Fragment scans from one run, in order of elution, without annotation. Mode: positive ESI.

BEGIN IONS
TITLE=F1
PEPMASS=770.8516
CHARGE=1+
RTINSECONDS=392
62.989 4
80.948 5
90.977 60
129.987 7
158.964 62
226.952 100
272.127 5
294.942 5
362.926 10
606.335 5
END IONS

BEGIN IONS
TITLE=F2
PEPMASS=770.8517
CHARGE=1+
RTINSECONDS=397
74.097 5
90.977 56
129.988 6
158.964 57
217.269 29
226.952 100
265.962 4
294.941 4
303.347 5
362.927 6
END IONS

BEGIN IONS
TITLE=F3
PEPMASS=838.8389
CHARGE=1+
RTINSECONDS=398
59.050 12
74.097 20
90.977 49
129.988 10
158.964 50
218.971 6
226.951 100
265.962 5
294.939 7
362.927 21
END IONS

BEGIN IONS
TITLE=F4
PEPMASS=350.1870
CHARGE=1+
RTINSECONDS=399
74.097 100
96.079 19
132.055 59
169.195 6
221.804 6
234.093 5
END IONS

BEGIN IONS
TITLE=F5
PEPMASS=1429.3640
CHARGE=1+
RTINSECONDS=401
167.056 28
225.044 22
239.095 37
240.096 14
285.009 12
299.062 34
300.062 16
301.061 18
359.027 14
1429.348 100
END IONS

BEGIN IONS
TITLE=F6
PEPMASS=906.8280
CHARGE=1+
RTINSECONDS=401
74.097 7
77.031 5
90.977 43
158.964 50
226.951 100
362.927 22
430.915 7
461.533 6
579.858 5
END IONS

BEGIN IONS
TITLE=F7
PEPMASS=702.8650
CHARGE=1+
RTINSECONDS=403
59.050 4
80.948 3
89.060 5
90.977 70
129.988 7
133.086 3
158.964 68
226.952 100
294.940 3
362.924 3
END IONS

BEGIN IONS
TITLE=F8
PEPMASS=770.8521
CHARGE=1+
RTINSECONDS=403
74.097 3
90.977 56
129.987 7
158.964 52
163.963 3
223.946 7
226.951 100
265.962 4
362.924 8
589.291 3
END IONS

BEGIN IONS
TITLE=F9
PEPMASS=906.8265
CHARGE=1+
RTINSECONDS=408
74.097 7
80.948 5
90.977 49
129.987 5
158.964 53
226.951 100
303.343 6
351.211 5
362.924 25
430.913 6
END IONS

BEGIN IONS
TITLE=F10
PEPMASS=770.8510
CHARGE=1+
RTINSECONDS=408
74.097 3
90.977 60
129.988 4
158.964 51
223.938 3
226.952 100
280.292 2
294.941 3
362.926 7
400.409 2
END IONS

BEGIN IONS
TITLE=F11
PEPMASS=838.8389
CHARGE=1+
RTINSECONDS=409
74.097 11
90.977 51
129.987 4
158.964 56
226.952 100
294.940 5
303.330 17
362.927 18
430.914 5
766.064 4
END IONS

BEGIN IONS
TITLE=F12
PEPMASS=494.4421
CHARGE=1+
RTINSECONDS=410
57.070 12
74.097 100
217.257 26
284.938 4
303.335 10
369.904 5
END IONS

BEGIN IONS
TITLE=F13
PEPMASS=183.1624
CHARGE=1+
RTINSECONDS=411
57.071 10
74.097 100
113.964 2
END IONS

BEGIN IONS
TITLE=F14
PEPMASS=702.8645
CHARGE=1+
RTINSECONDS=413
74.097 2
89.060 4
90.977 77
129.988 4
158.964 61
226.951 100
294.939 2
303.308 4
303.347 3
362.925 5
END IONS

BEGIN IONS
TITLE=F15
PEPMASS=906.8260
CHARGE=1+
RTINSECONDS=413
74.097 6
90.977 46
158.964 46
226.952 100
294.939 4
303.336 9
362.926 22
414.998 4
430.911 10
817.533 4
END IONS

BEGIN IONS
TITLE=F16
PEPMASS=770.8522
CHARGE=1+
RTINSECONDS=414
74.097 3
90.977 57
129.987 5
158.964 54
226.951 100
256.808 3
294.939 4
303.310 4
303.348 4
362.927 12
END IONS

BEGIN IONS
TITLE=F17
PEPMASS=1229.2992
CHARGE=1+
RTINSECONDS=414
90.978 5
226.951 12
235.802 6
303.319 15
303.355 6
359.036 5
1229.298 100
END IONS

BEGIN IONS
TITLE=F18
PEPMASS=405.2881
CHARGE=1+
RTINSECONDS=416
64.978 6
74.097 100
80.949 4
82.946 10
90.977 5
185.161 7
232.837 5
303.321 22
370.984 4
END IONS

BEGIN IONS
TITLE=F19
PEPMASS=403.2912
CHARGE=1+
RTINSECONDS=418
74.097 100
80.948 12
82.945 6
90.977 6
130.991 2
147.185 3
183.163 7
185.161 3
303.318 4
END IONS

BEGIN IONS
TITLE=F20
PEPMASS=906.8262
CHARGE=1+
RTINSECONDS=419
90.977 38
158.964 53
226.951 100
226.977 7
294.937 5
362.927 22
430.915 9
501.375 4
763.237 4
817.860 3
END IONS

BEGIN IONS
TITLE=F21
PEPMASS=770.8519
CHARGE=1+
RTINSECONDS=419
90.977 62
91.053 2
129.988 5
158.964 62
226.951 100
294.938 5
303.337 6
362.925 12
430.913 2
END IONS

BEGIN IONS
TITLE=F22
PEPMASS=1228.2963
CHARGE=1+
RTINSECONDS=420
90.977 5
158.965 6
216.924 8
218.920 5
226.951 12
303.321 7
381.902 4
944.221 4
1228.297 100
END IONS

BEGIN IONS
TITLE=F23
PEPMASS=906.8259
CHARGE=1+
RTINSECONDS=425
90.977 39
119.142 2
158.964 49
168.027 2
226.951 100
288.115 2
294.940 6
362.927 19
430.911 10
622.665 3
END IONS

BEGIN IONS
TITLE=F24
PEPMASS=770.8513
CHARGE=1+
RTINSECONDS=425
90.977 61
129.988 3
158.964 60
226.952 100
265.962 3
294.939 4
303.329 5
362.928 11
387.025 2
END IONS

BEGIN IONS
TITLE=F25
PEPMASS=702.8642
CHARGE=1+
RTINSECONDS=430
90.977 68
158.964 60
226.952 100
294.938 3
303.342 3
362.925 4
END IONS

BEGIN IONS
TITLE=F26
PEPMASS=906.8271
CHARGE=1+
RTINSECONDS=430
90.977 41
129.988 3
158.964 45
219.816 9
226.952 100
265.963 2
294.940 7
362.925 24
430.914 8
END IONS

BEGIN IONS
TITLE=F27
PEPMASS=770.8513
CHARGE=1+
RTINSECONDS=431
90.977 60
129.988 3
158.964 56
226.952 100
226.972 2
294.937 3
303.323 4
362.927 10
END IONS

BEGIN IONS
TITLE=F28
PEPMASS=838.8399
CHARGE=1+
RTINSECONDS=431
74.097 5
90.977 48
158.964 54
226.952 100
294.939 4
303.344 2
362.926 17
430.914 5
END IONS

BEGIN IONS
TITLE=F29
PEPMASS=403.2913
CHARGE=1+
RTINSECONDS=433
62.982 3
74.097 100
80.948 17
82.945 9
90.977 10
129.988 5
130.992 3
147.185 4
183.162 7
303.330 13
END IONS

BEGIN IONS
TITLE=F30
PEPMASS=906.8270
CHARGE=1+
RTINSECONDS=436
74.097 2
90.977 43
129.988 4
158.964 49
226.952 100
294.938 4
303.328 4
362.926 21
430.915 8
END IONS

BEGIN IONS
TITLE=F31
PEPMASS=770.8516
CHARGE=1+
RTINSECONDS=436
90.977 59
129.987 3
158.964 54
226.951 100
294.939 4
303.319 3
362.926 9
END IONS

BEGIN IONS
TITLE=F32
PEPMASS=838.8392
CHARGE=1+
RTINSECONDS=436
74.097 5
90.977 46
158.964 45
226.951 100
294.939 5
303.346 3
362.926 20
430.912 5
END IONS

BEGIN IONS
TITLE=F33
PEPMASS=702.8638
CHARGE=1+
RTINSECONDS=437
89.060 2
90.977 72
158.964 63
226.952 100
294.939 3
362.926 5
END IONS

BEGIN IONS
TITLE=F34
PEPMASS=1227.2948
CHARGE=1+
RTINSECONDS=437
90.977 8
158.964 9
216.923 13
226.951 14
265.965 4
303.309 6
303.344 7
518.745 4
720.128 4
1227.296 100
END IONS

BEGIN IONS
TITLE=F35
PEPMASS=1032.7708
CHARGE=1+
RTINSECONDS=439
80.948 16
90.977 43
158.964 32
216.923 55
226.952 100
352.898 28
362.927 14
420.885 28
430.912 7
994.883 6
END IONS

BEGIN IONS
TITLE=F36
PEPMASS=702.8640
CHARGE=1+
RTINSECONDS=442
90.977 69
129.988 2
158.964 59
226.951 100
294.938 2
362.928 6
END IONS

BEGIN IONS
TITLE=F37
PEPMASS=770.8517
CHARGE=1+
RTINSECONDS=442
90.977 57
129.988 2
158.964 54
226.952 100
294.938 3
303.334 3
362.928 9
END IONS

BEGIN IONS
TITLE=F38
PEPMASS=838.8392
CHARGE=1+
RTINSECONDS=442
74.097 4
90.977 47
129.988 2
158.964 51
226.952 100
294.939 5
362.926 21
430.914 5
END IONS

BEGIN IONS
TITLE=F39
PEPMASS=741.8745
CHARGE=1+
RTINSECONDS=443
62.983 13
90.977 64
129.988 94
140.925 7
158.964 51
197.975 31
226.951 74
265.962 100
303.319 13
362.925 9
END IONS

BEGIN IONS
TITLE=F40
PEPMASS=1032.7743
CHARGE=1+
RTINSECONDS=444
80.948 19
90.977 37
158.964 38
216.922 62
221.033 17
226.951 100
352.896 23
362.925 11
420.887 29
430.910 8
END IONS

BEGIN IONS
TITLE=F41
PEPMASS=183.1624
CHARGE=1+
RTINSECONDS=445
53.991 2
57.071 12
72.938 3
74.097 100
113.964 6
END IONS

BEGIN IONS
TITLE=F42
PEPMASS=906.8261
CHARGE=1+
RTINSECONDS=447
74.097 3
90.977 43
129.988 2
158.964 51
226.952 100
294.938 5
303.308 3
303.342 3
362.926 21
430.910 9
END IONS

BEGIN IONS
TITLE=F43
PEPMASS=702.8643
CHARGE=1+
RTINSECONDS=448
90.977 68
158.964 62
226.951 100
294.939 3
303.337 3
362.926 6
END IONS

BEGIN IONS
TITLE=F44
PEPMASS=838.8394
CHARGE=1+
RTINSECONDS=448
74.097 3
90.977 45
129.988 2
158.964 50
218.155 7
226.952 100
294.940 6
362.926 20
430.911 5
END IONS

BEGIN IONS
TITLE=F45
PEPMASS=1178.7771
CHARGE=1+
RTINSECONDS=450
90.977 26
158.964 40
226.952 100
265.961 5
294.939 9
303.328 10
362.927 30
430.913 34
498.901 9
1117.210 3
END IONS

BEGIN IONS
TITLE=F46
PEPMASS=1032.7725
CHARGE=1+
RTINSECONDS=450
80.948 27
90.977 41
158.964 46
216.923 57
226.952 100
303.327 15
352.899 30
362.926 13
420.883 28
488.869 11
END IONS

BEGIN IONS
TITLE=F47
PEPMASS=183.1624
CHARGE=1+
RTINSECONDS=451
57.071 12
74.097 100
131.154 3
131.974 5
END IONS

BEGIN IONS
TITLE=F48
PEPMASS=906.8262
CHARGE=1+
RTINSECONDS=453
90.977 42
158.964 49
226.952 100
294.939 6
362.927 20
430.913 7
END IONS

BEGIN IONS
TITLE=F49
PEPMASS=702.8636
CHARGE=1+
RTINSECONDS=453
90.977 78
158.964 67
226.951 100
294.938 2
362.926 5
END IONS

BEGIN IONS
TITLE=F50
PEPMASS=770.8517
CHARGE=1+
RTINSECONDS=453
90.977 66
158.964 61
226.951 100
294.939 3
362.926 10
END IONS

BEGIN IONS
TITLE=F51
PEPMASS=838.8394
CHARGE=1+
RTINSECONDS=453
90.977 50
158.964 53
226.951 100
294.939 5
362.926 17
430.914 5
END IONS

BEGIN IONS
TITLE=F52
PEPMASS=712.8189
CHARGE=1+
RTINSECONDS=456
51.895 2
63.016 2
80.949 8
90.977 100
158.964 55
226.952 58
236.907 4
304.895 3
477.419 2
END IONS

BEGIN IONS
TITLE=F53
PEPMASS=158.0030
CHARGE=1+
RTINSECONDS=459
78.998 11
97.008 33
106.992 29
116.962 2
120.024 2
125.003 100
130.008 2
134.972 3
148.019 9
END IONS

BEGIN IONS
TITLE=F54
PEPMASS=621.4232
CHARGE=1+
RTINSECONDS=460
74.097 100
147.186 7
183.162 49
185.159 9
215.007 5
303.313 6
460.186 5
462.736 5
END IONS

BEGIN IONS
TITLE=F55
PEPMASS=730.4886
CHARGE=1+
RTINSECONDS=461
74.097 100
147.186 9
183.162 90
185.159 11
262.967 6
288.041 6
363.895 6
447.212 6
478.886 7
576.810 8
END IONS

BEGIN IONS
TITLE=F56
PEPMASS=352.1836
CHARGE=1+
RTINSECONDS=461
66.972 5
74.097 100
80.948 7
96.079 15
132.055 44
134.052 21
217.238 21
217.265 28
303.338 11
329.082 14
END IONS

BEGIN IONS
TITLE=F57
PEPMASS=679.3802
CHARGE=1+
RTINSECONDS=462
74.097 57
96.079 9
132.055 100
134.052 19
183.163 25
205.145 14
241.123 13
243.119 8
350.188 8
527.546 6
END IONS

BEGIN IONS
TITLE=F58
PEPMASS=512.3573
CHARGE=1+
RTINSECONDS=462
74.097 100
84.944 4
116.065 4
183.162 26
185.159 10
194.162 4
303.317 4
343.074 4
END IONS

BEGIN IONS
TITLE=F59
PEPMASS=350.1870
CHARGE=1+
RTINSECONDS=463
74.097 100
76.953 5
96.079 15
132.055 62
185.207 5
END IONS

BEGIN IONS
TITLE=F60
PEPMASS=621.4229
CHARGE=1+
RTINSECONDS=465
74.097 100
147.186 9
183.162 53
185.160 13
END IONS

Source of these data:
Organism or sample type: Bacillus subtilis
Study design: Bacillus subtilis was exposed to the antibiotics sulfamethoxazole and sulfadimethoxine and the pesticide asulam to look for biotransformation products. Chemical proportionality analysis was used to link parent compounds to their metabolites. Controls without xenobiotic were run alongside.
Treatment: asulam
Data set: ChemProp2-Xenobiotic Metabolism
Accession: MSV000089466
